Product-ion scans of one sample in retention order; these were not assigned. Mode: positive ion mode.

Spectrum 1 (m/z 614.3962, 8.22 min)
343.2031 (100), 295.2073 (65), 191.1388 (19), 296.2106 (17), 611.8931 (17), 344.2072 (16), 111.1147 (16), 588.4022 (16), 251.1353 (15), 463.2675 (15), 114.0504 (13), 265.1578 (13), 211.0949 (13), 218.1496 (13), 326.1570 (13), 345.2248 (13), 165.1738 (12), 480.2075 (12), 127.0363 (11), 155.0602 (11), 109.0952 (11), 611.3755 (11)

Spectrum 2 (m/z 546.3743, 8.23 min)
546.3739 (100), 434.2545 (28), 544.3656 (26), 489.3112 (23), 183.0600 (20), 125.0665 (13), 165.0544 (13), 544.4297 (12), 123.0435 (11), 163.0755 (10), 433.2437 (10), 325.1009 (9), 494.0034 (9), 479.0124 (9), 358.1558 (9), 437.2221 (9), 275.1532 (8), 325.2219 (8), 181.0947 (8), 137.0629 (8), 411.1664 (8), 237.0802 (8)

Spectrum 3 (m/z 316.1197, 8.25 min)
260.0535 (100), 316.1170 (73), 262.0527 (21), 197.0794 (19), 107.0490 (14), 154.0141 (13), 123.0783 (11), 119.0812 (11), 263.0536 (10), 238.1247 (8), 126.0092 (8), 163.1078 (8), 261.0609 (8), 300.0904 (7), 141.0175 (7), 156.0138 (6), 302.0849 (5), 232.0589 (5), 135.1180 (5), 256.0671 (4), 273.0933 (4), 105.0735 (4)

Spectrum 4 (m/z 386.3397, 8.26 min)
386.3425 (100), 304.2684 (23), 101.1124 (11), 149.1340 (9), 384.3335 (7), 112.0756 (6), 140.0869 (6), 105.0593 (6), 305.2719 (6), 144.1408 (6), 163.1470 (5), 243.1421 (5), 299.0601 (5), 177.1623 (5), 281.0492 (5), 342.1837 (4), 218.1901 (4), 121.1011 (4), 288.2350 (4), 208.8667 (4), 245.1305 (4), 261.2562 (3)

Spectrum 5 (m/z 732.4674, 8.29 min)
732.4661 (100), 672.4421 (25), 306.1729 (24), 673.4509 (16), 307.1685 (11), 560.3018 (8), 260.1626 (7), 184.0698 (7), 560.3952 (7), 324.1818 (7), 288.1566 (6), 306.1402 (6), 215.1737 (5), 322.3461 (5), 242.1528 (5), 147.0679 (5), 730.5256 (5), 233.1515 (5), 281.1549 (5), 384.2066 (5), 649.5339 (5), 117.0156 (5)

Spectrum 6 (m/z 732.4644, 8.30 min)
732.4727 (100), 306.1713 (46), 672.4491 (23), 184.0685 (22), 590.5632 (17), 673.4430 (14), 190.9056 (12), 277.1536 (11), 260.1615 (11), 233.1563 (9), 334.1199 (9), 98.0682 (9), 324.1837 (9), 109.0504 (9), 329.2473 (9), 563.2341 (9), 307.1811 (8), 613.4252 (8), 104.1014 (8), 612.4284 (8), 589.5203 (8), 247.2346 (8)

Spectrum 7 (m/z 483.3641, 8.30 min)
355.2294 (100), 175.1449 (99), 151.9837 (86), 223.0301 (85), 378.0488 (83), 254.1947 (80), 365.0894 (77), 445.7947 (75), 274.2260 (67), 332.8072 (67), 174.0349 (63), 236.1420 (62), 372.7919 (62), 105.0683 (59), 251.1932 (59), 139.0338 (57), 195.0958 (53), 377.2229 (51), 481.4419 (34), 274.3029 (31), 343.2427 (30)

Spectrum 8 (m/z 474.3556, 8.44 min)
474.3509 (100), 362.2230 (32), 215.0741 (7), 363.2258 (7), 161.1267 (6), 177.0750 (6), 250.0980 (6), 420.1396 (5), 228.1108 (5), 232.0882 (5), 143.0819 (5), 471.3231 (5), 300.2316 (5), 162.1322 (5), 206.1131 (3), 382.2281 (3), 251.0939 (3), 455.3437 (3), 250.0491 (2), 361.1869 (2), 427.3652 (2), 406.2683 (2)

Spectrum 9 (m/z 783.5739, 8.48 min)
393.2938 (100), 413.2614 (67), 414.2671 (23), 394.2986 (21), 301.1405 (9), 184.0699 (9), 395.2991 (4), 415.2724 (3), 391.2747 (2), 302.1413 (2)

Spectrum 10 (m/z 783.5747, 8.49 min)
413.2673 (100), 184.0725 (77), 393.2968 (67), 394.3008 (29), 391.2806 (14), 301.1436 (13), 414.2715 (8), 281.1656 (8), 415.2729 (7), 171.0030 (6), 392.2838 (6), 515.1666 (6), 115.0706 (5), 181.1657 (5), 600.5145 (5), 121.0960 (5), 302.1571 (5), 494.1515 (4), 185.0744 (4), 389.1895 (4), 560.4150 (4), 172.0108 (4)

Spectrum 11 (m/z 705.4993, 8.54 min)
453.2177 (100), 327.0754 (91), 705.4996 (82), 579.3661 (71), 580.3654 (48), 251.0475 (26), 702.4654 (24), 454.2148 (23), 231.1613 (21), 579.3099 (19), 246.1400 (19), 551.3464 (19), 184.0764 (18), 120.0899 (17), 327.0380 (17), 274.1382 (17), 393.3018 (17), 564.5054 (17), 212.0788 (16), 107.9655 (16), 363.0513 (14), 703.5530 (14)

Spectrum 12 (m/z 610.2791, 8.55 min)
295.2043 (100), 610.2823 (22), 296.2087 (14), 356.1114 (9), 217.1578 (9), 189.1275 (5), 281.1553 (4), 357.1181 (4), 444.3012 (3), 105.0678 (3), 443.2986 (3), 259.1584 (2), 277.1597 (2), 554.2169 (2), 235.1246 (2), 555.2335 (2), 607.4395 (2), 316.0845 (2)

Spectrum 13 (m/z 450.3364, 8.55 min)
450.3347 (100), 368.2569 (30), 369.2594 (11), 191.1396 (9), 109.0981 (2), 367.8946 (2), 193.0921 (2), 243.1409 (2), 218.1536 (2), 190.1344 (2), 369.2970 (2), 434.3177 (1), 368.3715 (1), 352.2138 (1), 178.1158 (1), 413.2660 (1), 257.2223 (1), 348.3482 (1), 199.0911 (1), 257.8889 (1), 372.0382 (1), 395.8408 (1)

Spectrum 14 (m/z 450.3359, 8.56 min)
450.3365 (100), 368.2565 (33), 369.2689 (6), 218.1558 (4), 109.1022 (3), 165.1626 (3), 298.9259 (3), 435.3910 (3), 370.2606 (2), 181.0630 (2), 352.2268 (2), 353.2592 (2), 208.0961 (2), 235.1194 (2), 434.3717 (2), 262.1497 (2), 447.3512 (2), 434.3112 (2), 326.0709 (2), 219.1060 (2), 220.1597 (2), 389.2708 (2)

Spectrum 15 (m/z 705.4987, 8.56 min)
352.3578 (100), 579.3596 (44), 705.4982 (37), 453.2224 (36), 353.3586 (27), 270.2788 (23), 327.0746 (12), 127.1132 (9), 580.3744 (9), 581.3811 (8), 454.2275 (8), 531.3265 (8), 563.5062 (7), 564.5122 (7), 225.2135 (7), 304.1242 (7), 508.3075 (7), 208.2045 (6), 146.0967 (6), 207.0992 (6), 141.0884 (6), 377.1967 (6)

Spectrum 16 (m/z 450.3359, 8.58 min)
450.3335 (100), 368.2616 (15), 256.2430 (10), 262.1354 (9), 313.1593 (8), 221.1853 (8), 277.9559 (8), 377.2269 (8), 336.1282 (8), 228.1184 (7), 291.1635 (7), 168.1019 (7), 191.1293 (7), 317.2366 (6), 217.0990 (5), 210.1081 (5), 369.2687 (4), 299.1804 (4)

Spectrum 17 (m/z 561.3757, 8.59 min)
561.3802 (100), 449.2585 (30), 209.1140 (20), 252.0607 (15), 145.1052 (15), 559.3953 (15), 159.1198 (15), 223.1098 (15), 559.5198 (15), 271.1729 (14), 276.2351 (14), 195.0715 (13), 327.1632 (13), 180.1109 (13), 183.0645 (13), 558.4545 (12), 251.0504 (12), 394.1352 (12), 252.1265 (11), 255.1071 (11), 161.1192 (11), 501.2976 (11)

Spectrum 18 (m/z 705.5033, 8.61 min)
453.2173 (100), 705.5009 (95), 579.3624 (75), 327.0780 (49), 580.3554 (38), 359.0310 (23), 454.2240 (23), 703.4284 (17), 297.2027 (17), 327.0505 (17), 481.2127 (16), 282.0751 (16), 563.4963 (14), 447.1930 (14), 238.1324 (14), 573.5001 (14), 249.0714 (13), 646.3737 (13), 614.1412 (13), 702.4472 (13), 229.0665 (12), 537.3381 (12)

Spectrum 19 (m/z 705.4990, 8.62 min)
579.3573 (100), 453.2130 (64), 454.2123 (23), 184.0712 (22), 580.3631 (18), 327.0732 (15), 563.4937 (13), 302.2334 (10), 454.2475 (10), 299.1331 (10), 353.2703 (9), 281.0466 (9), 547.2965 (9), 405.2177 (9), 645.0163 (8), 280.0891 (8), 328.0848 (8), 251.0477 (8), 105.0607 (8), 144.0877 (8), 366.1358 (8), 371.2420 (8)

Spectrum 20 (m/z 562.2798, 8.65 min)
247.2041 (100), 248.2074 (19), 562.2754 (18), 356.1110 (9), 233.1524 (6), 189.1246 (6), 395.2887 (5), 191.1420 (3), 231.1723 (3), 339.2306 (2), 396.2929 (2)

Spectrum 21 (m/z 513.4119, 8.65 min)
513.4158 (100), 237.1238 (18), 356.1052 (8), 191.1388 (8), 169.1009 (7), 357.1232 (6), 297.1182 (6), 216.0824 (6), 279.1834 (5), 397.3111 (5), 232.2131 (5), 327.2022 (5), 209.1378 (5), 211.1157 (5), 510.5160 (5), 263.0657 (5), 187.1166 (5), 291.1868 (4), 510.3751 (4), 347.2024 (4), 195.1140 (4), 485.2885 (4)

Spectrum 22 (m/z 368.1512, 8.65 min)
199.9636 (100), 165.9749 (29), 166.9825 (27), 200.9641 (12), 201.9610 (10), 285.2992 (3), 167.9791 (2)

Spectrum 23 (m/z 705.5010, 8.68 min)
579.3577 (100), 355.0713 (63), 705.4996 (61), 453.2196 (51), 327.0727 (49), 356.0750 (42), 357.0699 (35), 580.3683 (29), 341.0165 (24), 403.2006 (20), 267.9997 (19), 223.0608 (19), 299.0516 (18), 454.2221 (17), 191.1440 (15), 563.5134 (15), 185.1317 (14), 328.0673 (13), 281.0566 (13), 280.1227 (12), 131.0655 (12), 333.1702 (12)

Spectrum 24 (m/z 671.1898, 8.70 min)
504.1974 (100), 505.1960 (57), 343.0167 (40), 360.0265 (38), 506.1865 (34), 359.0334 (27), 175.1281 (22), 160.0744 (21), 191.1374 (19), 294.1397 (18), 361.0157 (18), 314.2645 (16), 403.9906 (15), 330.0891 (15), 285.0294 (15), 335.2278 (15), 208.0362 (14), 164.0673 (14), 448.1489 (14), 341.0110 (14), 109.0982 (13), 297.1464 (13)

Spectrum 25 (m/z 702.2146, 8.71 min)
355.0719 (100), 579.3574 (41), 359.0317 (35), 341.0127 (33), 371.1017 (30), 285.0143 (29), 281.0485 (27), 251.0494 (24), 299.0605 (23), 357.0713 (23), 327.0746 (19), 360.0275 (18), 563.4992 (16), 356.0797 (15), 342.0226 (13), 429.0948 (12), 453.2259 (12), 698.9454 (12), 105.0666 (11), 430.0911 (11), 403.2807 (10), 225.0120 (10)

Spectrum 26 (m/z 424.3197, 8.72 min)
424.3235 (100), 256.1256 (8), 369.2636 (7), 368.2645 (6), 312.1932 (6), 311.1882 (6), 396.3354 (6), 244.9899 (5), 341.2302 (5), 105.0615 (5), 121.0981 (5), 254.1579 (4), 370.2753 (4), 310.2004 (4), 113.0617 (4), 161.1346 (4), 245.2210 (4), 314.2308 (4), 284.3280 (4), 313.2414 (3), 339.3458 (3), 295.2954 (3)

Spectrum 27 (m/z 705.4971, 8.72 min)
453.2193 (100), 705.4965 (90), 579.3654 (64), 580.3558 (50), 327.0776 (44), 454.2144 (22), 355.0731 (16), 563.4968 (16), 222.0843 (15), 581.3787 (14), 251.0485 (14), 565.5121 (12), 581.3508 (12), 371.1002 (11), 207.0288 (11), 199.9644 (11), 661.2280 (11), 454.2470 (10), 536.2782 (10), 377.2004 (10), 575.5117 (10), 173.1300 (10)

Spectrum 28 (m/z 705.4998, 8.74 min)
705.4940 (100), 579.3593 (76), 453.2101 (58), 327.0826 (31), 454.2244 (24), 223.0708 (18), 200.9647 (17), 355.0758 (15), 580.3714 (15), 182.1633 (13), 285.0054 (13), 455.2318 (12), 117.0973 (12), 142.0744 (12), 225.0395 (11), 240.0934 (11), 620.3878 (11), 281.0503 (11), 551.1957 (10), 327.1792 (10), 191.1452 (10), 667.5033 (10)

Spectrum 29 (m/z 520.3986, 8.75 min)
250.1446 (100), 520.4044 (40), 191.1080 (30), 296.1517 (28), 278.1411 (24), 232.1335 (20), 149.0960 (15), 251.1505 (14), 408.2746 (11), 190.1232 (8), 209.1179 (7), 409.2772 (5), 121.1011 (5), 188.1038 (5), 251.0483 (4), 208.0578 (4), 163.1100 (3), 192.1123 (3), 237.1135 (3), 488.7776 (3), 181.1195 (3), 173.0997 (3)

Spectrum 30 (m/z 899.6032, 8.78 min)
219.1715 (100), 899.6023 (90), 220.1747 (15), 681.4323 (3), 203.1370 (3), 203.9768 (2), 181.1569 (2)

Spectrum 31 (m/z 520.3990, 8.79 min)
250.1443 (100), 520.4011 (27), 191.1082 (23), 278.1389 (21), 296.1506 (14), 149.0950 (12), 251.1491 (11), 232.1340 (11), 408.2775 (9), 209.1190 (7), 190.1248 (7), 163.1142 (4), 297.1541 (4), 192.1106 (4), 233.1400 (4), 208.0648 (4), 208.1351 (4), 409.2807 (4), 150.1049 (3), 279.1445 (3), 181.1275 (3), 237.1146 (3)

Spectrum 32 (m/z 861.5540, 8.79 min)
415.1710 (100), 527.2969 (84), 471.2329 (79), 416.1735 (40), 472.2387 (33), 528.2997 (28), 563.2277 (17), 619.2858 (16), 675.3389 (15), 731.4044 (14), 163.1072 (11), 473.2385 (10), 581.2457 (9), 693.3632 (8), 620.3043 (7), 201.0843 (7), 149.0603 (7), 219.1684 (7), 564.2428 (6), 323.1861 (6), 676.3575 (6), 529.3040 (5)

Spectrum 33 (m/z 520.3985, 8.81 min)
250.1418 (100), 520.4039 (41), 191.1076 (28), 190.1207 (23), 296.1464 (21), 278.1399 (20), 192.1079 (19), 408.2707 (18), 279.1377 (17), 251.1403 (16), 149.0972 (16), 216.1331 (15), 409.2681 (14), 208.0583 (14), 232.1268 (14), 241.1165 (14), 366.3710 (13), 283.7981 (13), 309.1663 (13), 133.1041 (12), 355.1289 (12), 284.2959 (12)

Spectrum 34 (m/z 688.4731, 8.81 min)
688.4725 (100), 251.0906 (22), 628.4570 (18), 516.3335 (16), 308.1454 (12), 244.1332 (11), 629.4512 (11), 366.3712 (8), 576.3448 (8), 632.4358 (7), 290.1348 (7), 686.4470 (6), 259.1385 (5), 551.4905 (5), 111.0927 (5), 309.1569 (4), 141.1650 (4), 247.1505 (4), 391.2498 (4), 138.0904 (4), 260.1480 (4), 630.4534 (4)

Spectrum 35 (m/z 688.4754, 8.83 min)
688.4771 (100), 308.1458 (23), 628.4590 (21), 629.4547 (12), 516.3324 (10), 686.4537 (9), 244.1295 (8), 262.1441 (7), 306.1331 (7), 251.0850 (6), 576.3488 (6), 630.4661 (6), 551.5009 (5), 305.1751 (5), 288.1198 (5), 404.2001 (5), 309.1543 (4), 577.3690 (4), 111.1203 (4), 517.3202 (3), 263.1432 (3), 316.9986 (3)

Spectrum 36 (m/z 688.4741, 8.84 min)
688.4754 (100), 628.4527 (35), 686.4584 (23), 308.1479 (18), 516.3287 (14), 262.1459 (12), 551.4997 (12), 576.3487 (11), 234.1454 (9), 216.0999 (7), 629.4606 (6), 244.1282 (6), 400.2510 (6), 515.3054 (5), 319.2118 (5), 173.1295 (5), 626.4194 (5), 575.4977 (4), 517.3328 (4), 247.2021 (4), 290.1389 (4), 626.4649 (4)

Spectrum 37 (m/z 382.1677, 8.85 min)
199.9633 (100), 165.9778 (17), 166.9834 (13), 201.9618 (8), 200.9661 (7), 167.9868 (4), 168.9751 (3)

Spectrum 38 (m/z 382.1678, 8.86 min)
199.9631 (100), 165.9765 (24), 166.9819 (16), 201.9600 (13), 200.9675 (12), 167.9813 (5), 166.0692 (2)

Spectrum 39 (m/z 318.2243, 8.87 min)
318.2233 (100), 150.0347 (10), 176.0504 (10), 227.0382 (9), 233.1402 (8), 238.0097 (8), 218.8874 (8), 136.0128 (7), 287.1101 (6), 124.0193 (5)

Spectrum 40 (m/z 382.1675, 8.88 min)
199.9632 (100), 165.9756 (24), 166.9815 (22), 201.9589 (14), 200.9664 (3), 167.9846 (3)

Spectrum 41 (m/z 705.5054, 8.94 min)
705.5076 (100), 453.2209 (85), 579.3638 (69), 327.0715 (63), 366.3756 (28), 580.3682 (28), 224.0655 (27), 244.1336 (27), 316.1251 (24), 355.0821 (23), 287.1422 (23), 290.1433 (21), 328.0882 (19), 702.5032 (19), 563.5074 (19), 314.1862 (18), 345.1743 (18), 367.3079 (16), 368.2110 (15), 581.3790 (14), 403.2545 (14), 561.4532 (14)

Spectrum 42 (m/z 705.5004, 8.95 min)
579.3616 (100), 453.2126 (93), 454.2209 (60), 580.3706 (34), 703.4913 (33), 327.0764 (30), 646.4666 (26), 327.0551 (22), 702.4813 (20), 563.4952 (20), 337.1513 (18), 306.1243 (16), 249.0727 (15), 355.0758 (15), 334.1899 (15), 315.1663 (14), 331.1264 (14), 244.1217 (14), 364.9323 (13), 270.0990 (13), 563.5281 (13), 647.4656 (13)

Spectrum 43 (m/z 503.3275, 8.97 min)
251.0441 (100), 501.3671 (15), 110.0753 (10), 173.1262 (10), 250.9793 (10), 253.0499 (9), 404.3499 (9), 187.1067 (9), 167.9873 (8), 191.1451 (8), 231.2024 (8), 248.8724 (7), 170.1318 (7), 371.1853 (6), 469.3658 (5)

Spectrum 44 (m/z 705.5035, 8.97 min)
705.5007 (100), 579.3591 (93), 453.2161 (92), 327.0751 (31), 454.2169 (27), 246.1457 (23), 563.4890 (22), 333.1369 (18), 244.1379 (18), 370.2838 (18), 646.4625 (17), 221.0926 (17), 210.0708 (17), 595.5568 (17), 336.1443 (17), 262.1052 (16), 231.1032 (16), 327.1164 (16), 482.2932 (16), 265.1004 (16), 586.4792 (16), 569.2231 (15)

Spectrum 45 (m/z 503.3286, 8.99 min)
251.0464 (100), 279.1426 (18), 98.9879 (17), 312.1874 (14), 234.1238 (14), 242.1032 (12), 227.1484 (10), 133.1011 (10), 177.1592 (9), 281.1193 (8), 450.2432 (8), 416.2282 (8), 313.2781 (7), 377.1868 (7), 500.3864 (6), 503.3284 (6), 501.4210 (6), 109.1035 (5), 361.6886 (5)

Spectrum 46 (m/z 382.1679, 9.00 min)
199.9660 (100), 165.9786 (29), 298.3133 (28), 166.9861 (13), 201.9619 (10), 200.9687 (9), 299.3109 (8), 380.3895 (5), 380.3483 (2)

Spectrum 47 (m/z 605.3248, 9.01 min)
170.9695 (100), 181.0411 (50), 177.0844 (37), 603.5326 (29), 240.1489 (21), 279.2051 (21), 133.1007 (18), 201.0943 (17), 172.9595 (15), 396.0504 (14), 199.1128 (14), 275.1736 (14), 213.0159 (14), 397.1391 (14), 364.3505 (13), 602.4309 (13), 279.1314 (13), 284.9741 (13), 233.1342 (12), 234.1127 (12), 531.2541 (12), 507.4322 (12)

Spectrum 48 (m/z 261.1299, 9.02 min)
261.1305 (100), 203.0954 (13), 164.1161 (11), 192.1054 (9)

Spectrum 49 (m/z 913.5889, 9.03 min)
913.5817 (100), 645.3418 (10), 299.2549 (4), 646.3587 (4), 671.3632 (3), 365.1124 (2), 672.3710 (2), 300.2632 (2), 452.2385 (2), 747.4507 (2), 671.5701 (2), 647.3597 (2), 109.0364 (1), 597.2716 (1), 325.2734 (1), 440.9460 (1), 910.5954 (1), 506.0551 (1), 911.7064 (1), 295.1544 (1), 527.2955 (1), 429.3635 (1)

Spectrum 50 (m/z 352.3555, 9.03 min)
167.9916 (100), 270.2773 (26), 140.1033 (22), 176.1522 (20), 169.9896 (19), 209.0874 (17), 95.0819 (15), 205.8981 (14), 350.3275 (13), 237.8473 (12), 298.3092 (12), 350.1458 (11), 298.3455 (10), 350.1914 (9), 168.9910 (7)

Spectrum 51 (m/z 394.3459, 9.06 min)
394.3507 (100), 134.0967 (16), 199.9654 (14), 322.2543 (11), 165.9788 (9), 323.2616 (8), 166.9840 (4), 392.3926 (3), 200.9668 (3), 251.1679 (2), 135.0931 (2), 324.2566 (2), 122.0689 (2), 250.1563 (2), 252.2462 (1), 308.2061 (1), 336.2702 (1), 392.2669 (1), 97.0978 (1), 201.9645 (1), 184.1742 (1), 229.0680 (1)

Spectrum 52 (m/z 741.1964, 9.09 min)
299.0578 (100), 341.0181 (54), 281.0519 (46), 415.0385 (42), 221.0833 (38), 149.0455 (36), 359.0306 (35), 300.0607 (35), 225.0459 (29), 239.0923 (25), 361.0289 (25), 355.0654 (23), 360.0295 (22), 326.9678 (17), 282.0535 (16), 285.0076 (15), 430.0948 (13), 147.0759 (12), 431.0882 (11), 167.0589 (11), 207.0302 (11), 343.0122 (10)

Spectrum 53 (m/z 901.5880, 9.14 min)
901.5881 (100), 645.3424 (15), 659.3668 (7), 646.3572 (4), 538.4979 (4), 163.0540 (4), 660.3798 (3), 406.1872 (3), 646.4033 (3), 335.2246 (3), 631.3541 (3), 843.5939 (2), 133.0958 (2), 333.1353 (2), 652.4031 (2), 101.1218 (2), 697.5087 (2), 138.9811 (2), 423.2113 (2), 816.0684 (2), 632.3397 (2), 200.9639 (2)

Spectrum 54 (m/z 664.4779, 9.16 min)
664.4709 (100), 662.4839 (28), 554.3453 (23), 552.3450 (22), 260.1264 (21), 420.2296 (21), 262.1427 (19), 510.3310 (18), 362.1981 (16), 370.1205 (14), 548.4728 (14), 324.1419 (14), 334.2473 (14), 458.1581 (13), 248.8167 (13), 480.2312 (12), 237.0849 (12), 380.2111 (12), 494.3354 (12), 662.4370 (12), 193.1024 (12), 305.1639 (11)

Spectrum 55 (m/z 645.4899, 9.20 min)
177.0862 (100), 193.1202 (27), 309.2009 (22), 337.2336 (14), 265.1788 (13), 178.0888 (12), 286.1458 (7), 378.2288 (5), 397.2872 (5), 469.3586 (5), 325.2274 (4), 353.2802 (4), 237.1397 (4), 339.2445 (4), 194.1211 (4), 643.4900 (4), 209.1469 (4), 338.2362 (4), 310.2004 (3), 311.2113 (3), 215.0838 (3), 249.1425 (3)

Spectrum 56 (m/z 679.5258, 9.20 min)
391.2585 (100), 465.3295 (92), 335.1953 (71), 353.2025 (56), 392.2548 (51), 279.1352 (44), 567.3942 (29), 466.3273 (28), 521.3998 (28), 676.4470 (28), 363.2497 (25), 677.4021 (24), 679.5208 (23), 483.3372 (23), 595.4522 (22), 284.8167 (21), 410.2750 (20), 177.0911 (19), 299.2505 (19), 233.1201 (18), 335.2582 (18), 285.0856 (18)

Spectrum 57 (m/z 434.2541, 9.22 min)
167.9906 (100), 181.1160 (14), 169.9905 (14), 216.0762 (14), 121.0971 (12), 162.0901 (12), 228.1851 (12), 434.2533 (11), 167.1131 (9), 187.1501 (9), 414.3453 (8), 243.2165 (8), 383.3828 (8), 326.7684 (8), 252.1136 (7), 164.1413 (7), 253.1555 (7), 273.2657 (7)

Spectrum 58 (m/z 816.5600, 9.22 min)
816.5546 (100), 814.5432 (23), 815.0389 (18), 293.1673 (11), 813.5667 (10), 629.3762 (10), 392.3768 (9), 754.5050 (9), 362.1614 (9), 128.9997 (8), 184.0712 (8), 342.1572 (8), 221.0826 (7), 534.2756 (7), 586.0389 (7), 670.4634 (7), 288.1240 (7), 203.0397 (7), 283.1120 (6), 323.1031 (6), 338.1545 (6), 579.3705 (6)

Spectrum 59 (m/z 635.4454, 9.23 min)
501.2668 (100), 633.4391 (71), 521.2971 (28), 523.3394 (28), 523.2888 (24), 502.2484 (22), 156.0812 (14), 192.1475 (13), 314.0630 (13), 441.3441 (12), 524.3437 (12), 633.1667 (12), 465.2577 (12), 618.2805 (12), 411.1931 (11), 391.1830 (10), 185.1227 (10), 173.1309 (9), 239.2546 (9), 294.1300 (8), 391.2769 (8), 602.3845 (8)

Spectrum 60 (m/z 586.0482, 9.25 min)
558.0136 (100), 475.9941 (34), 364.9513 (9), 273.9403 (9), 393.9778 (9), 559.0243 (8), 496.0036 (7), 220.2116 (7), 584.4189 (7), 419.2369 (7), 325.0695 (6), 559.8370 (6), 455.9874 (6), 244.1440 (6), 417.3894 (6), 190.8942 (6), 496.3638 (6), 291.0585 (6), 394.9705 (5), 417.1494 (5), 433.2670 (5), 415.2189 (5)

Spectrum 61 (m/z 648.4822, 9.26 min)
378.2274 (100), 286.1422 (94), 304.1515 (67), 406.2232 (57), 245.1142 (56), 322.1646 (41), 287.1492 (39), 360.2169 (39), 379.2256 (38), 190.1188 (36), 177.0899 (30), 434.2868 (28), 276.1553 (23), 332.2247 (23), 268.1311 (21), 407.2188 (19), 536.3519 (19), 509.4456 (16), 305.1678 (15), 351.1605 (15), 490.3683 (15), 333.1514 (13)

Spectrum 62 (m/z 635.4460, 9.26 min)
635.4496 (100), 633.4304 (91), 521.3086 (31), 523.3380 (21), 501.2584 (17), 411.1914 (11), 409.1761 (9), 193.0916 (8), 359.3218 (8), 633.3628 (8), 524.3293 (8), 409.2056 (8), 364.1797 (7), 111.0658 (6), 497.7282 (6), 522.3084 (6), 323.1395 (6), 467.2791 (6), 522.2431 (6), 380.1768 (6), 265.0471 (5), 335.1838 (5)

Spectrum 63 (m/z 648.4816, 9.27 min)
286.1439 (100), 190.1242 (52), 378.2300 (52), 322.1697 (50), 304.1543 (40), 648.4849 (38), 245.1174 (37), 490.3558 (34), 305.1497 (31), 291.1364 (27), 463.2848 (23), 434.2886 (22), 350.1587 (21), 379.2335 (19), 252.1946 (17), 281.1697 (16), 288.1468 (15), 462.2907 (15), 276.1611 (14), 536.3734 (14), 306.1599 (13), 507.4836 (13)

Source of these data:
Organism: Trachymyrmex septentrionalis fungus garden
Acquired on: maXis
Sample: method: C18 UHPLC, maXis Q-TOF ESI; extract: DCM:MeOH 2:1; material: fungus garden
Dataset: 20180213 NSF FGA metadata MassIVE
Accession: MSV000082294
